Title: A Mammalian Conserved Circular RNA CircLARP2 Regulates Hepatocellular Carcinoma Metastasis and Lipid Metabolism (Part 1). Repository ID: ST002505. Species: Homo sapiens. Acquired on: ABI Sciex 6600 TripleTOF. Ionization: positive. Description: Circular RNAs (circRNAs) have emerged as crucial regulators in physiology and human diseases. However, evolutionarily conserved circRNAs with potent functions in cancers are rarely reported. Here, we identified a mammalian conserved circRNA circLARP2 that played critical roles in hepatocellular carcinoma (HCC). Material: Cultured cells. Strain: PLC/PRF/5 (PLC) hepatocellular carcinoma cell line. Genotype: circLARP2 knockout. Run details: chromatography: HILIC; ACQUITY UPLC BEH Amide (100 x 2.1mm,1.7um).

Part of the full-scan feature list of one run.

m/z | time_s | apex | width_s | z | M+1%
438.375 | 73 | 2.4e3 | 20 | - | -
321.128 | 74 | 4.5e3 | 13 | - | -
191.082 | 74 | 2.6e3 | 16 | - | -
227.176 | 74 | 2.5e3 | 14 | - | -
207.121 | 74 | 2.4e3 | 12 | - | -
306.160 | 74 | 2.3e3 | 11 | - | -
70.064 | 74 | 1.7e4 | 13 | - | -
746.564 | 74 | 6.4e3 | 38 | - | -
158.059 | 74 | 5.2e3 | 64 | - | -
131.087 | 74 | 4.8e3 | 8 | - | -
784.586 | 74 | 3.3e3 | 6 | - | -
81.033 | 75 | 3.9e3 | 14 | - | -
108.055 | 75 | 3.3e3 | 57 | - | -
792.580 | 75 | 3.2e3 | 9 | - | -
116.052 | 75 | 2.5e3 | 25 | - | -
357.062 | 76 | 1.1e4 | 28 | - | -
415.247 | 76 | 5.2e3 | 5 | 1 | 23
610.174 | 76 | 2.5e3 | 4 | - | -
273.426 | 76 | 1.2e4 | 9 | - | -
218.094 | 76 | 6.2e3 | 4 | - | -
288.250 | 76 | 3.0e3 | 8 | - | -
242.283 | 76 | 2.6e3 | 11 | - | -
256.263 | 77 | 1.1e4 | 7 | - | -
374.363 | 77 | 1.1e4 | 4 | - | -
390.357 | 77 | 5.3e3 | 7 | - | -
372.349 | 77 | 3.0e3 | 5 | - | -
346.229 | 77 | 2.7e3 | 9 | - | -
279.159 | 77 | 2.4e3 | 7 | - | -
246.154 | 77 | 2.3e3 | 5 | - | -
780.553 | 78 | 4.3e3 | 5 | - | -
296.136 | 78 | 3.6e3 | 5 | - | -
365.154 | 78 | 2.8e3 | 7 | - | -
748.529 | 78 | 2.7e3 | 4 | - | -
339.343 | 78 | 8.3e3 | 7 | - | -
359.374 | 78 | 5.9e3 | 5 | - | -
806.575 | 78 | 3.6e3 | 2 | - | -
157.075 | 78 | 3.3e3 | 72 | - | -
536.161 | 78 | 2.7e3 | 41 | - | -
726.552 | 78 | 2.5e3 | 8 | - | -
725.552 | 78 | 2.5e3 | 15 | - | -
770.597 | 78 | 2.5e3 | 17 | - | -
272.257 | 78 | 2.4e3 | 9 | - | -
372.346 | 78 | 2.4e3 | 9 | - | -
211.105 | 79 | 1.2e4 | 11 | - | -
730.530 | 79 | 4.0e3 | 7 | - | -
675.540 | 79 | 3.4e3 | 36 | 1 | 52
263.242 | 79 | 3.3e3 | 3 | - | -
207.124 | 79 | 2.9e3 | 12 | - | -
260.259 | 79 | 2.5e3 | 7 | - | -
149.020 | 80 | 6.5e3 | 7 | - | -
285.097 | 80 | 6.3e3 | 21 | - | -
131.090 | 80 | 5.6e3 | 12 | - | -
375.367 | 80 | 2.8e3 | 5 | - | -
255.159 | 80 | 2.5e3 | 6 | - | -
158.156 | 80 | 2.2e3 | 5 | - | -
218.090 | 80 | 8.3e3 | 6 | - | -
176.068 | 80 | 4.2e3 | 19 | - | -
748.522 | 80 | 2.2e3 | 28 | - | -
349.185 | 81 | 5.9e3 | 6 | - | -
310.312 | 81 | 2.9e3 | 18 | - | -
476.307 | 82 | 8.2e3 | 9 | - | -
221.091 | 82 | 2.9e3 | 57 | - | -
147.055 | 82 | 2.3e3 | 9 | - | -
233.172 | 82 | 4.5e3 | 98 | - | -
365.158 | 82 | 3.6e3 | 7 | - | -
347.330 | 82 | 3.4e3 | 6 | - | -
226.181 | 82 | 3.1e3 | 4 | - | -
300.153 | 82 | 2.9e3 | 16 | - | -
108.079 | 82 | 2.7e3 | 4 | - | -
107.049 | 84 | 7.7e3 | 67 | - | -
60.045 | 84 | 3.6e3 | 8 | - | -
228.231 | 84 | 2.5e3 | 10 | - | -
225.083 | 84 | 2.4e3 | 7 | - | -
148.038 | 84 | 5.1e3 | 53 | - | -
102.055 | 84 | 3.8e3 | 16 | - | -
286.137 | 84 | 3.2e3 | 18 | 1 | 26
113.034 | 84 | 2.9e3 | 8 | - | -
126.065 | 85 | 5.2e3 | 11 | - | -
273.429 | 85 | 3.1e3 | 5 | - | -
365.153 | 85 | 2.5e3 | 9 | - | -
349.179 | 86 | 4.8e3 | 5 | 1 | 25
286.311 | 86 | 3.3e3 | 7 | - | -
286.141 | 86 | 3.3e3 | 8 | - | -
304.299 | 86 | 8.4e3 | 9 | 1 | 26
339.343 | 86 | 6.7e3 | 48 | 1 | 18
205.085 | 86 | 4.3e3 | 75 | - | -
207.123 | 86 | 3.2e3 | 52 | - | -
72.044 | 86 | 2.9e3 | 74 | - | -
131.068 | 86 | 2.8e3 | 21 | - | -
426.355 | 86 | 2.6e3 | 16 | - | -
225.085 | 87 | 3.2e3 | 10 | - | -
168.065 | 88 | 1.7e4 | 14 | - | -
203.101 | 88 | 1.6e4 | 12 | 1 | 11
147.076 | 88 | 9.2e3 | 12 | - | -
334.294 | 88 | 6.4e3 | 10 | 1 | 26
433.284 | 88 | 4.9e3 | 7 | - | -
122.059 | 88 | 2.5e3 | 16 | - | -
258.276 | 88 | 5.5e3 | 8 | - | -
130.049 | 88 | 2.5e3 | 7 | - | -
148.061 | 88 | 2.4e3 | 6 | - | -
746.568 | 89 | 4.8e3 | 14 | - | -
169.067 | 90 | 2.2e3 | 12 | - | -
393.207 | 91 | 4.0e3 | 12 | 1 | 18
704.520 | 91 | 2.7e3 | 19 | - | -
406.350 | 93 | 4.0e3 | 10 | 1 | 28
400.343 | 93 | 3.1e3 | 10 | 1 | 28
314.089 | 94 | 2.8e3 | 14 | - | -
250.092 | 95 | 1.3e4 | 14 | - | -
513.533 | 97 | 3.0e3 | 9 | 1 | 44
61.039 | 98 | 2.0e4 | 10 | - | -
145.075 | 98 | 4.9e3 | 73 | - | -
163.041 | 98 | 4.4e3 | 16 | - | -
357.063 | 98 | 4.2e3 | 8 | - | -
297.175 | 98 | 2.9e3 | 15 | - | -
251.094 | 98 | 2.3e3 | 8 | - | -
306.262 | 99 | 1.1e4 | 16 | 1 | 21
84.044 | 99 | 4.2e3 | 12 | - | -
415.252 | 99 | 1.2e4 | 12 | 1 | 25
119.035 | 99 | 2.6e3 | 12 | - | -
485.500 | 100 | 6.6e3 | 6 | 1 | 30
172.085 | 100 | 3.3e3 | 30 | - | -
437.232 | 100 | 2.7e3 | 10 | - | -
785.588 | 100 | 2.3e3 | 5 | - | -
369.132 | 101 | 2.8e3 | 23 | - | -
144.065 | 102 | 1.9e4 | 15 | - | -
171.083 | 102 | 1.8e4 | 30 | - | -
111.054 | 102 | 1.1e4 | 79 | 1 | 12
161.091 | 102 | 1.0e4 | 15 | - | -
792.588 | 102 | 4.0e3 | 6 | - | -
153.073 | 104 | 9.4e3 | 30 | - | -
242.283 | 104 | 4.1e3 | 8 | - | -
330.244 | 104 | 3.4e3 | 13 | 1 | 25
135.063 | 105 | 3.5e3 | 27 | - | -
125.070 | 106 | 2.4e3 | 41 | - | -
272.186 | 106 | 2.4e3 | 12 | - | -
280.265 | 106 | 2.3e3 | 6 | - | -
267.144 | 106 | 1.4e4 | 19 | 1 | 15
459.277 | 106 | 4.9e3 | 16 | 1 | 25
214.252 | 109 | 5.1e3 | 5 | 1 | 17
262.073 | 109 | 3.8e3 | 34 | 1 | 18
207.125 | 109 | 2.4e3 | 6 | - | -
74.060 | 109 | 1.3e4 | 8 | - | -
335.104 | 109 | 5.9e3 | 41 | - | -
350.288 | 110 | 2.4e3 | 6 | - | -
246.206 | 111 | 4.9e3 | 11 | 1 | 19
300.289 | 112 | 1.6e4 | 6 | 1 | 24
348.309 | 112 | 3.4e3 | 6 | 1 | 22
832.578 | 112 | 3.1e3 | 21 | 1 | 58
332.330 | 113 | 4.7e3 | 6 | 1 | 28
748.525 | 113 | 3.5e3 | 18 | - | -
280.262 | 114 | 6.1e3 | 6 | 1 | 21
793.587 | 114 | 2.5e3 | 30 | - | -
314.340 | 114 | 2.3e3 | 31 | 1 | 29
218.091 | 114 | 6.1e3 | 57 | - | -
268.260 | 114 | 2.3e3 | 6 | - | -
244.189 | 115 | 6.4e3 | 11 | 1 | 16
254.246 | 115 | 3.3e3 | 11 | - | -
520.330 | 116 | 2.0e4 | 11 | 1 | 25
807.568 | 116 | 5.0e3 | 19 | - | -
503.302 | 116 | 2.4e3 | 15 | 1 | 31
266.171 | 116 | 4.4e3 | 11 | - | -
312.360 | 116 | 3.8e3 | 6 | 1 | 26
312.364 | 117 | 3.3e3 | 6 | 1 | 30
806.565 | 119 | 9.4e3 | 18 | - | -
284.330 | 119 | 8.8e3 | 5 | 1 | 20
772.582 | 121 | 7.0e3 | 16 | 1 | 47
292.137 | 121 | 3.0e3 | 13 | 1 | 19
267.127 | 123 | 1.3e4 | 12 | 1 | 16
564.356 | 123 | 1.3e4 | 11 | 1 | 27
756.548 | 123 | 5.5e3 | 15 | - | -
702.555 | 123 | 2.2e3 | 40 | - | -
208.117 | 125 | 3.1e3 | 23 | - | -
163.096 | 126 | 3.5e3 | 13 | - | -
81.044 | 126 | 2.5e3 | 62 | - | -
730.534 | 126 | 1.2e4 | 12 | 1 | 45
747.568 | 126 | 8.7e3 | 6 | 1 | 37
400.339 | 126 | 6.0e3 | 38 | 1 | 29
426.354 | 126 | 2.6e3 | 21 | 1 | 33
244.262 | 127 | 1.6e4 | 6 | 1 | 25
292.179 | 127 | 9.0e3 | 5 | 1 | 19
309.325 | 127 | 4.9e3 | 3 | - | -
675.539 | 127 | 3.8e3 | 42 | - | -
139.097 | 127 | 3.8e3 | 11 | - | -
720.552 | 127 | 3.5e3 | 8 | - | -
755.535 | 128 | 5.5e3 | 18 | - | -
144.173 | 128 | 3.3e3 | 8 | - | -
194.066 | 128 | 2.7e3 | 11 | - | -
387.266 | 128 | 7.0e3 | 13 | - | -
137.045 | 128 | 4.0e3 | 11 | - | -
398.324 | 128 | 2.6e3 | 25 | - | -
609.384 | 128 | 2.6e3 | 11 | 1 | 27
281.295 | 129 | 9.3e3 | 4 | - | -
705.524 | 129 | 4.9e3 | 14 | - | -
205.084 | 129 | 2.7e3 | 11 | - | -
706.535 | 130 | 1.8e4 | 10 | 1 | 39
281.292 | 130 | 9.3e3 | 6 | - | -
283.139 | 130 | 2.7e3 | 13 | - | -
728.514 | 130 | 2.3e3 | 14 | 1 | 47
256.298 | 130 | 5.9e3 | 7 | - | -
362.325 | 130 | 2.8e3 | 5 | 1 | 25
282.118 | 131 | 1.3e4 | 10 | - | -
312.324 | 131 | 8.4e3 | 5 | 1 | 24
124.086 | 131 | 8.1e3 | 55 | - | -
608.381 | 131 | 7.8e3 | 11 | - | -
246.151 | 131 | 5.8e3 | 11 | 1 | 18
228.267 | 132 | 7.6e3 | 4 | 1 | 20
725.552 | 132 | 5.7e3 | 12 | 1 | 41
678.503 | 132 | 5.6e3 | 9 | 1 | 37
315.343 | 132 | 3.4e3 | 4 | - | -
158.060 | 132 | 2.7e3 | 18 | - | -
303.173 | 133 | 8.3e3 | 15 | 1 | 19
236.076 | 133 | 2.9e3 | 13 | - | -
357.086 | 133 | 1.9e4 | 9 | 1 | 21
389.112 | 133 | 1.7e4 | 10 | 1 | 23
114.036 | 133 | 3.7e3 | 11 | - | -
405.085 | 134 | 4.7e3 | 11 | 1 | 24
307.109 | 134 | 2.6e3 | 13 | - | -
211.118 | 135 | 5.7e3 | 10 | - | -
373.059 | 135 | 5.6e3 | 9 | 1 | 19
480.341 | 135 | 2.4e3 | 19 | 1 | 31
272.293 | 136 | 1.1e4 | 4 | 1 | 21
705.576 | 136 | 2.9e3 | 66 | - | -
270.314 | 136 | 1.4e4 | 4 | 1 | 20
200.236 | 136 | 1.0e4 | 4 | - | -
652.408 | 136 | 5.6e3 | 8 | 1 | 33
372.308 | 136 | 5.0e3 | 14 | 1 | 24
816.586 | 137 | 1.8e4 | 5 | 1 | 57
334.293 | 137 | 1.3e4 | 5 | 1 | 15
568.335 | 137 | 3.0e3 | 17 | 1 | 36
813.559 | 138 | 2.5e3 | 4 | - | -
242.284 | 138 | 1.2e4 | 4 | 1 | 18
814.563 | 138 | 3.5e3 | 4 | 1 | 56
854.560 | 138 | 2.9e3 | 6 | 1 | 57
820.615 | 139 | 9.5e3 | 7 | 1 | 46
245.268 | 139 | 3.0e3 | 5 | - | -
860.609 | 139 | 2.6e3 | 5 | 1 | 53
856.574 | 139 | 2.4e3 | 6 | - | -
222.097 | 139 | 2.4e3 | 6 | - | -
834.594 | 140 | 2.0e4 | 5 | 1 | 42
764.551 | 140 | 7.4e3 | 5 | 1 | 52
258.108 | 140 | 4.6e3 | 9 | - | -
830.559 | 140 | 4.5e3 | 6 | 1 | 52
776.560 | 140 | 3.9e3 | 6 | 1 | 47
235.118 | 140 | 3.3e3 | 10 | - | -
126.065 | 140 | 2.3e3 | 7 | - | -
836.609 | 140 | 7.9e3 | 6 | 1 | 47
828.546 | 140 | 5.4e3 | 3 | 1 | 57
523.356 | 140 | 4.0e3 | 9 | - | -
776.549 | 140 | 3.6e3 | 4 | 1 | 51
775.542 | 140 | 2.6e3 | 6 | - | -
748.524 | 141 | 1.7e4 | 5 | 1 | 51
812.611 | 141 | 1.2e4 | 5 | 1 | 45
804.547 | 141 | 1.0e4 | 4 | 1 | 57
385.271 | 141 | 4.7e3 | 6 | 1 | 32
696.432 | 141 | 3.6e3 | 9 | 1 | 36
607.506 | 141 | 3.2e3 | 5 | 1 | 42
214.251 | 141 | 3.2e3 | 3 | - | -
742.569 | 142 | 1.9e4 | 5 | 1 | 43
814.628 | 142 | 1.2e4 | 5 | 1 | 49
750.537 | 142 | 7.1e3 | 6 | 1 | 48
364.260 | 142 | 5.0e3 | 7 | 1 | 14
824.549 | 142 | 3.3e3 | 7 | 1 | 57
752.551 | 142 | 3.0e3 | 4 | 1 | 43
724.522 | 143 | 6.7e3 | 7 | 1 | 45
800.611 | 143 | 6.2e3 | 6 | 1 | 51
778.535 | 143 | 5.6e3 | 5 | 1 | 53
738.536 | 143 | 2.8e3 | 6 | 1 | 42
524.363 | 143 | 2.5e3 | 13 | - | -
361.269 | 143 | 2.3e3 | 7 | 1 | 33
796.523 | 144 | 3.0e3 | 11 | 1 | 57
649.514 | 144 | 2.5e3 | 6 | 1 | 56
282.191 | 144 | 6.4e3 | 6 | - | -
790.537 | 144 | 4.8e3 | 3 | - | -
627.528 | 144 | 4.0e3 | 4 | - | -
625.515 | 144 | 3.9e3 | 7 | - | -
690.538 | 145 | 1.2e4 | 6 | 1 | 46
623.498 | 145 | 2.8e3 | 7 | 1 | 50
651.526 | 145 | 2.5e3 | 7 | 1 | 49
758.211 | 146 | 4.0e3 | 7 | 1 | 46
764.519 | 146 | 3.9e3 | 5 | 1 | 72
702.536 | 146 | 3.4e3 | 13 | - | -
770.506 | 146 | 6.5e3 | 9 | 1 | 51
691.538 | 146 | 5.3e3 | 6 | - | -
752.513 | 146 | 3.6e3 | 7 | 1 | 50
730.263 | 146 | 3.3e3 | 5 | 1 | 70
304.172 | 146 | 2.4e3 | 9 | 1 | 23
202.216 | 147 | 1.4e4 | 4 | 1 | 12
303.171 | 147 | 9.4e3 | 13 | 1 | 22
599.497 | 147 | 3.7e3 | 9 | 1 | 52
772.515 | 147 | 2.8e3 | 4 | - | -
740.515 | 148 | 5.4e3 | 8 | - | -
769.552 | 148 | 3.9e3 | 7 | - | -
524.369 | 148 | 3.2e3 | 17 | 1 | 36
674.505 | 148 | 2.5e3 | 5 | - | -
157.974 | 148 | 2.4e3 | 3 | - | -
740.459 | 148 | 2.2e3 | 8 | 1 | 47
603.530 | 148 | 1.4e4 | 7 | 1 | 46
728.513 | 148 | 8.6e3 | 6 | 1 | 46
726.500 | 148 | 5.6e3 | 5 | 1 | 53
601.512 | 148 | 3.8e3 | 8 | 1 | 45
664.526 | 148 | 2.7e3 | 7 | - | -
369.345 | 148 | 2.5e3 | 3 | - | -
743.539 | 148 | 2.4e3 | 5 | - | -
692.520 | 149 | 9.7e3 | 4 | 1 | 70
575.500 | 149 | 9.4e3 | 6 | 1 | 48
716.521 | 150 | 8.5e3 | 4 | 1 | 45
792.572 | 150 | 4.5e3 | 3 | 1 | 53
700.485 | 150 | 4.4e3 | 6 | 1 | 49
577.515 | 150 | 9.2e3 | 7 | 1 | 49
690.503 | 150 | 6.3e3 | 6 | 1 | 47
764.530 | 150 | 2.6e3 | 4 | 1 | 57
317.313 | 150 | 2.3e3 | 5 | - | -
522.352 | 151 | 1.9e4 | 21 | 1 | 30
549.485 | 151 | 7.3e3 | 5 | - | -
155.154 | 151 | 6.2e3 | 4 | 1 | 12
798.537 | 152 | 8.1e3 | 16 | 1 | 46
218.209 | 152 | 2.3e3 | 4 | - | -
132.043 | 152 | 2.3e3 | 16 | - | -
130.065 | 152 | 4.6e3 | 17 | 1 | 16
405.087 | 152 | 3.0e3 | 7 | 1 | 26
205.085 | 152 | 2.9e3 | 28 | - | -
389.112 | 153 | 8.7e3 | 6 | 1 | 21
298.096 | 153 | 2.3e3 | 18 | - | -
496.337 | 154 | 1.7e4 | 13 | 1 | 29
529.354 | 154 | 5.5e3 | 3 | 1 | 38
307.110 | 154 | 3.2e3 | 7 | 1 | 22
346.328 | 154 | 3.2e3 | 6 | - | -
161.043 | 154 | 2.9e3 | 6 | - | -
380.162 | 155 | 4.9e3 | 7 | 1 | 24
114.036 | 155 | 4.8e3 | 9 | - | -
776.575 | 155 | 3.6e3 | 6 | 1 | 44
198.051 | 155 | 3.1e3 | 8 | - | -
218.092 | 155 | 3.1e3 | 14 | 1 | 17
373.060 | 155 | 1.5e4 | 8 | 1 | 20
174.185 | 155 | 8.9e3 | 4 | 1 | 9
332.315 | 155 | 2.7e3 | 4 | - | -
678.467 | 156 | 7.2e3 | 4 | 1 | 37
518.316 | 156 | 5.2e3 | 7 | 1 | 24
544.333 | 156 | 5.2e3 | 15 | 1 | 26
379.067 | 156 | 3.9e3 | 8 | 1 | 20
274.137 | 156 | 3.4e3 | 12 | - | -
676.450 | 157 | 1.4e4 | 4 | 1 | 39
698.433 | 157 | 4.9e3 | 4 | 1 | 37
275.138 | 157 | 2.3e3 | 7 | - | -
362.325 | 158 | 4.6e3 | 3 | - | -
672.419 | 158 | 1.7e4 | 4 | 1 | 36
688.389 | 158 | 4.3e3 | 4 | 1 | 40
304.284 | 158 | 3.9e3 | 4 | - | -
113.034 | 159 | 1.6e4 | 7 | - | -
83.910 | 159 | 7.2e3 | 193 | - | -
648.421 | 159 | 4.7e3 | 4 | 1 | 36
518.319 | 159 | 4.7e3 | 8 | 1 | 32
347.162 | 160 | 4.7e3 | 9 | 1 | 22
267.057 | 160 | 3.3e3 | 4 | - | -
636.419 | 160 | 3.1e3 | 3 | 1 | 44
516.302 | 160 | 2.6e3 | 8 | 1 | 25
257.111 | 160 | 2.5e3 | 7 | - | -
170.089 | 160 | 1.3e4 | 17 | - | -
189.072 | 160 | 4.7e3 | 5 | - | -
272.124 | 160 | 2.5e3 | 12 | 1 | 23
245.075 | 160 | 2.3e3 | 9 | - | -
258.094 | 161 | 7.3e3 | 5 | - | -
110.071 | 161 | 5.5e3 | 13 | - | -
252.091 | 161 | 4.8e3 | 6 | - | -
622.402 | 161 | 4.5e3 | 5 | 1 | 33
290.268 | 161 | 4.3e3 | 4 | - | -
344.141 | 161 | 3.4e3 | 7 | 1 | 25
596.331 | 162 | 5.2e3 | 4 | 1 | 31
204.086 | 162 | 3.8e3 | 16 | - | -
550.348 | 163 | 1.7e4 | 3 | 1 | 32
572.328 | 163 | 6.8e3 | 4 | 1 | 32
290.082 | 163 | 2.8e3 | 5 | - | -
186.074 | 164 | 3.0e3 | 8 | - | -
726.556 | 165 | 1.0e4 | 14 | 1 | 35
524.330 | 165 | 9.8e3 | 3 | 1 | 27
428.371 | 165 | 9.4e3 | 5 | 1 | 28
249.108 | 165 | 3.4e3 | 7 | - | -
598.332 | 165 | 2.6e3 | 4 | 1 | 47
170.092 | 166 | 1.3e4 | 5 | - | -
741.527 | 166 | 9.2e3 | 12 | 1 | 57
723.538 | 166 | 4.4e3 | 14 | 1 | 45
523.320 | 166 | 3.4e3 | 3 | - | -
554.284 | 167 | 2.5e3 | 5 | - | -
414.353 | 167 | 6.5e3 | 5 | - | -
262.237 | 167 | 5.7e3 | 3 | - | -
203.137 | 167 | 4.1e3 | 4 | - | -
697.522 | 167 | 3.5e3 | 12 | - | -
135.645 | 167 | 2.5e3 | 11 | - | -
267.275 | 168 | 1.8e4 | 10 | - | -
412.337 | 168 | 6.9e3 | 5 | - | -
211.136 | 168 | 6.8e3 | 11 | - | -
343.298 | 168 | 5.4e3 | 7 | - | -
240.229 | 168 | 3.7e3 | 5 | - | -
415.359 | 168 | 3.3e3 | 4 | - | -
508.299 | 168 | 2.4e3 | 5 | - | -
496.305 | 169 | 4.3e3 | 3 | - | -
113.718 | 169 | 3.4e3 | 10 | - | -
137.064 | 169 | 1.9e4 | 12 | - | -
543.183 | 169 | 9.0e3 | 8 | - | -
86.071 | 169 | 7.1e3 | 10 | - | -
